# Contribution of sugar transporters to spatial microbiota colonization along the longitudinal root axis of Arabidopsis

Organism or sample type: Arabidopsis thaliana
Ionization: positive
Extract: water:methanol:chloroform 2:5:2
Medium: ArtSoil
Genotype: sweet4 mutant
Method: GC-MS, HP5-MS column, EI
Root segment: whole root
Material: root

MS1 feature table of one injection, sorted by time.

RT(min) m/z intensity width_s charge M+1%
16.97 219.0 2.0e3 2 - -
16.97 306.1 1.7e3 2 - -
16.99 357.2 9.4e3 2 - -
16.99 358.1 3.9e3 2 - -
16.99 359.1 1.6e3 2 1 24
17.05 88.0 2.4e3 2 - -
17.05 114.0 1.9e3 1 - -
17.05 267.0 1.6e3 4 - -
17.05 109.1 1.3e4 2 - -
17.05 61.0 1.3e4 2 1 9
17.05 89.0 1.3e4 2 - -
17.05 105.0 1.3e4 2 1 16
17.05 70.1 1.1e4 2 - -
17.05 99.1 1.1e4 2 - -
17.05 188.1 1.0e4 2 - -
17.05 96.1 7.9e3 2 - -
17.05 229.1 7.3e3 2 - -
17.05 101.0 6.0e3 2 - -
17.05 154.1 6.0e3 2 - -
17.05 203.1 5.7e3 3 - -
17.05 68.1 5.5e3 2 - -
17.05 123.1 5.2e3 2 - -
17.05 86.0 4.5e3 2 - -
17.05 139.1 4.3e3 2 - -
17.05 210.2 3.8e3 2 - -
17.05 216.1 3.3e3 2 - -
17.05 110.1 3.1e3 2 - -
17.05 163.1 2.3e3 2 - -
17.05 286.1 2.2e3 2 - -
17.05 151.0 2.0e3 5 - -
17.05 237.1 1.8e3 2 - -
17.05 224.2 1.7e3 2 - -
17.05 65.0 1.5e3 2 - -
17.05 241.1 1.2e4 2 - -
17.05 215.1 1.2e4 2 - -
17.05 327.3 1.1e4 2 1 27
17.05 112.1 1.1e4 2 - -
17.05 135.1 9.3e3 2 1 16
17.05 255.1 8.8e3 2 1 26
17.05 93.0 8.5e3 2 - -
